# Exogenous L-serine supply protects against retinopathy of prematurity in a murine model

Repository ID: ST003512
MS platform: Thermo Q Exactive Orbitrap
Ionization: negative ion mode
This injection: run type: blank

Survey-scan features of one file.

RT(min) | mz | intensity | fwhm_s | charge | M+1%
11.22 | 337.0618 | 1.5e4 | 7 | - | -
11.22 | 152.0582 | 1.4e4 | 9 | - | -
11.22 | 273.9909 | 1.3e4 | 8 | - | -
11.22 | 147.0414 | 1.3e4 | 10 | - | -
11.22 | 223.9928 | 1.3e4 | 8 | - | -
11.22 | 137.0230 | 1.2e4 | 7 | - | -
11.22 | 248.9823 | 1.2e4 | 11 | - | -
11.22 | 110.9839 | 1.0e4 | 13 | - | -
11.22 | 202.0020 | 9.6e3 | 11 | - | -
11.22 | 200.9582 | 8.6e3 | 7 | - | -
11.22 | 151.0611 | 8.4e3 | 10 | - | -
11.22 | 192.9862 | 8.2e3 | 6 | - | -
11.22 | 359.0436 | 8.1e3 | 8 | - | -
11.22 | 363.9739 | 7.5e3 | 7 | - | -
11.22 | 300.0477 | 5.9e3 | 20 | - | -
11.22 | 375.0175 | 5.8e3 | 7 | - | -
11.22 | 210.9999 | 5.6e3 | 7 | - | -
11.24 | 181.0127 | 3.5e4 | 7 | - | -
11.24 | 341.9918 | 1.1e4 | 8 | - | -
11.24 | 340.0400 | 6.1e3 | 6 | - | -
11.27 | 205.0703 | 1.6e4 | 32 | - | -
11.27 | 340.0183 | 6.5e3 | 13 | - | -
11.27 | 118.9924 | 6.0e3 | 21 | - | -
11.29 | 200.9848 | 3.4e4 | 7 | - | -
11.29 | 145.0505 | 2.4e4 | 7 | - | -
11.29 | 103.0023 | 2.0e4 | 11 | - | -
11.29 | 301.0640 | 1.8e4 | 19 | - | -
11.29 | 293.0414 | 1.3e4 | 17 | - | -
11.29 | 148.0501 | 8.3e3 | 10 | - | -
11.31 | 79.9561 | 3.7e4 | 17 | - | -
11.31 | 297.9713 | 3.4e4 | 18 | - | -
11.31 | 279.0256 | 2.7e4 | 7 | - | -
11.31 | 271.0028 | 2.5e4 | 7 | - | -
11.31 | 375.9487 | 2.1e4 | 14 | - | -
11.31 | 287.0485 | 1.9e4 | 7 | - | -
11.31 | 132.0011 | 1.5e4 | 13 | - | -
11.31 | 163.0234 | 1.2e4 | 71 | - | -
11.31 | 613.1382 | 9.1e3 | 10 | - | -
11.31 | 209.8264 | 6.9e3 | 88 | - | -
11.31 | 125.0053 | 6.2e3 | 10 | - | -
11.34 | 294.7639 | 1.5e4 | 124 | - | -
11.34 | 209.9772 | 8.7e3 | 8 | - | -
11.34 | 283.8001 | 8.7e3 | 77 | - | -
11.34 | 301.0075 | 6.3e3 | 6 | - | -
11.34 | 220.1775 | 6.1e3 | 86 | - | -
11.36 | 131.0348 | 1.6e4 | 12 | - | -
11.36 | 166.9970 | 1.2e4 | 8 | - | -
11.36 | 163.9984 | 8.3e3 | 15 | - | -
11.38 | 152.9847 | 1.1e4 | 13 | - | -
11.43 | 236.9866 | 1.9e4 | 17 | - | -
11.43 | 135.0170 | 1.7e4 | 33 | - | -
11.43 | 136.8616 | 7.3e3 | 29 | - | -
11.45 | 210.0272 | 3.1e4 | 12 | - | -
11.45 | 124.0312 | 1.1e4 | 18 | - | -
11.47 | 94.9628 | 1.8e4 | 10 | - | -
11.47 | 232.0091 | 9.1e3 | 15 | - | -
11.47 | 123.9815 | 7.7e3 | 10 | - | -
11.47 | 146.0131 | 7.2e3 | 10 | - | -
11.47 | 78.3852 | 6.5e3 | 33 | - | -
11.50 | 347.0385 | 2.1e4 | 15 | - | -
11.50 | 156.9427 | 1.5e4 | 10 | - | -
11.50 | 114.0183 | 1.4e4 | 22 | - | -
11.50 | 305.9942 | 1.1e4 | 22 | - | -
11.50 | 116.0056 | 7.1e3 | 43 | - | -
11.50 | 158.9505 | 6.4e3 | 11 | - | -
11.52 | 136.0422 | 1.4e4 | 22 | - | -
11.52 | 133.0257 | 1.1e4 | 19 | - | -
11.52 | 209.9772 | 9.6e3 | 10 | - | -
11.52 | 383.9714 | 8.8e3 | 8 | - | -
11.52 | 95.9842 | 6.1e3 | 12 | - | -
11.52 | 187.9862 | 6.0e3 | 24 | - | -
11.52 | 276.7979 | 5.9e3 | 71 | - | -
11.54 | 194.0032 | 2.2e4 | 8 | - | -
11.54 | 287.0485 | 2.0e4 | 7 | - | -
11.54 | 169.9846 | 1.9e4 | 10 | - | -
11.54 | 74.0234 | 9.0e3 | 32 | - | -
11.54 | 259.9752 | 7.4e3 | 8 | - | -
11.54 | 327.9761 | 7.2e3 | 10 | - | -
11.54 | 427.0241 | 6.9e3 | 20 | - | -
11.57 | 292.0150 | 2.2e4 | 12 | - | -
11.57 | 123.0600 | 1.5e4 | 10 | - | -
11.57 | 145.0503 | 1.4e4 | 11 | - | -
11.57 | 133.0396 | 1.1e4 | 11 | - | -
11.57 | 149.0455 | 7.6e3 | 8 | - | -
11.57 | 78.3857 | 6.8e3 | 22 | - | -
11.57 | 275.9491 | 6.8e3 | 8 | - | -
11.59 | 103.0023 | 1.5e4 | 10 | - | -
11.59 | 273.0369 | 1.1e4 | 14 | - | -
11.59 | 76.9565 | 6.2e3 | 49 | - | -
11.61 | 168.0763 | 6.1e3 | 14 | - | -
11.61 | 495.0996 | 5.9e3 | 11 | - | -
11.63 | 89.0231 | 3.0e4 | 58 | - | -
11.63 | 172.9152 | 1.2e4 | 14 | - | -
11.63 | 134.0456 | 8.7e3 | 17 | - | -
11.63 | 448.0025 | 7.3e3 | 18 | - | -
11.63 | 198.9529 | 5.6e3 | 37 | - | -
11.66 | 182.0422 | 6.8e3 | 14 | - | -
11.66 | 95.9843 | 6.7e3 | 22 | - | -
11.66 | 150.9366 | 5.8e3 | 32 | - | -
11.68 | 71.0126 | 1.7e4 | 45 | - | -
11.68 | 72.9918 | 8.0e3 | 28 | - | -
11.71 | 311.9004 | 8.0e3 | 28 | - | -
11.71 | 304.0149 | 7.3e3 | 14 | - | -
11.71 | 334.9372 | 6.5e3 | 35 | - | -
11.73 | 133.0403 | 1.6e4 | 13 | - | -
11.73 | 244.9598 | 1.2e4 | 35 | - | -
11.73 | 80.9734 | 8.6e3 | 14 | - | -
11.73 | 346.0545 | 8.2e3 | 22 | - | -
11.73 | 294.8869 | 7.2e3 | 32 | - | -
11.76 | 156.9429 | 3.6e4 | 32 | - | -
11.76 | 204.9119 | 2.9e4 | 29 | - | -
11.76 | 160.0600 | 2.8e4 | 14 | - | -
11.76 | 168.9792 | 1.2e4 | 191 | - | -
11.76 | 178.9326 | 1.0e4 | 21 | - | -
11.76 | 254.9054 | 8.4e3 | 32 | - | -
11.76 | 216.9205 | 7.8e3 | 28 | - | -
11.76 | 238.8875 | 7.3e3 | 28 | - | -
11.76 | 355.5554 | 7.2e3 | 17 | - | -
11.76 | 243.0263 | 7.2e3 | 13 | - | -
11.78 | 94.9960 | 2.4e4 | 17 | - | -
11.78 | 235.9522 | 2.0e4 | 197 | - | -
11.78 | 172.9973 | 1.1e4 | 14 | - | -
11.78 | 222.9135 | 1.1e4 | 28 | - | -
11.78 | 304.9266 | 9.9e3 | 32 | - | -
11.78 | 192.9018 | 8.9e3 | 33 | - | -
11.78 | 119.0389 | 7.8e3 | 25 | - | -
11.78 | 228.9141 | 6.3e3 | 24 | - | -
11.78 | 118.9168 | 5.6e3 | 20 | - | -
11.80 | 234.9202 | 2.0e4 | 31 | - | -
11.80 | 260.8785 | 6.8e3 | 25 | - | -
11.80 | 182.9298 | 6.6e3 | 35 | - | -
11.80 | 316.8767 | 6.6e3 | 18 | - | -
11.82 | 233.9229 | 3.0e4 | 31 | - | -
11.82 | 228.9305 | 1.2e4 | 26 | - | -
11.82 | 250.9050 | 1.0e4 | 32 | - | -
11.82 | 156.9501 | 8.0e3 | 31 | - | -
11.82 | 310.8765 | 6.6e3 | 22 | - | -
11.85 | 256.9598 | 1.7e4 | 33 | - | -
11.85 | 234.9311 | 1.6e4 | 29 | - | -
11.85 | 244.9045 | 1.5e4 | 28 | - | -
11.85 | 154.9640 | 1.4e4 | 10 | - | -
11.85 | 313.9297 | 1.3e4 | 35 | - | -
11.85 | 176.9278 | 1.3e4 | 28 | - | -
11.85 | 220.8858 | 1.1e4 | 26 | - | -
11.85 | 218.9748 | 9.9e3 | 29 | - | -
11.85 | 134.0453 | 9.6e3 | 4 | - | -
11.85 | 195.9380 | 7.2e3 | 31 | - | -
11.87 | 77.9683 | 3.0e4 | 300 | - | -
11.87 | 188.9642 | 1.6e4 | 31 | - | -
11.87 | 172.9154 | 1.5e4 | 18 | - | -
11.87 | 184.9929 | 9.4e3 | 37 | - | -
11.87 | 185.0554 | 8.0e3 | 12 | - | -
11.87 | 160.9479 | 7.3e3 | 15 | - | -
11.87 | 270.8794 | 5.7e3 | 28 | - | -
11.89 | 210.9125 | 2.4e4 | 31 | - | -
11.89 | 188.9379 | 1.7e4 | 31 | - | -
11.89 | 137.0261 | 1.7e4 | 142 | - | -
11.89 | 122.9661 | 1.2e4 | 33 | - | -
11.89 | 172.9276 | 9.2e3 | 28 | - | -
11.89 | 78.3851 | 8.4e3 | 86 | - | -
11.89 | 196.9351 | 5.9e3 | 28 | - | -
11.92 | 203.0659 | 1.2e4 | 15 | - | -
11.92 | 172.9984 | 1.1e4 | 15 | - | -
11.92 | 293.8899 | 1.1e4 | 21 | - | -
11.92 | 136.8617 | 9.4e3 | 22 | - | -
11.92 | 133.0409 | 7.9e3 | 28 | - | -
11.92 | 283.0298 | 7.2e3 | 31 | - | -
11.94 | 310.9008 | 3.6e4 | 31 | - | -
11.94 | 100.9843 | 2.6e4 | 221 | - | -
11.94 | 82.9529 | 1.8e4 | 231 | - | -
11.94 | 136.9350 | 9.8e3 | 32 | - | -
11.94 | 296.0851 | 8.2e3 | 11 | - | -
11.94 | 370.8674 | 7.1e3 | 31 | - | -
11.98 | 94.9626 | 2.4e4 | 22 | - | -
11.98 | 172.0615 | 6.2e3 | 10 | - | -
12.01 | 167.9819 | 1.5e4 | 35 | - | -
12.01 | 273.0069 | 5.9e3 | 8 | - | -
12.01 | 197.9962 | 5.9e3 | 31 | - | -
12.03 | 148.9717 | 1.0e4 | 37 | - | -
12.03 | 297.7670 | 9.3e3 | 119 | - | -
12.03 | 258.0072 | 8.1e3 | 8 | - | -
12.03 | 230.0382 | 8.1e3 | 7 | - | -
12.03 | 273.9812 | 7.1e3 | 5 | - | -
12.03 | 208.0091 | 5.7e3 | 7 | - | -
12.05 | 152.0427 | 2.9e4 | 9 | - | -
12.05 | 283.1125 | 1.6e4 | 7 | - | -
12.05 | 145.0287 | 1.3e4 | 7 | - | -
12.05 | 192.0352 | 1.1e4 | 9 | - | -
12.05 | 320.0940 | 7.9e3 | 5 | - | -
12.05 | 203.0546 | 7.7e3 | 16 | - | -
12.05 | 341.0075 | 7.5e3 | 8 | - | -
12.05 | 299.0959 | 7.4e3 | 9 | - | -
12.05 | 378.9926 | 7.2e3 | 7 | - | -
12.05 | 487.1768 | 6.2e3 | 8 | - | -
12.08 | 313.1117 | 3.2e4 | 11 | 1 | 21
12.08 | 183.0163 | 1.7e4 | 12 | - | -
12.08 | 361.0727 | 1.2e4 | 8 | - | -
12.08 | 321.0227 | 9.7e3 | 9 | - | -
12.08 | 84.7134 | 7.3e3 | 38 | - | -
12.08 | 168.0166 | 7.1e3 | 9 | - | -
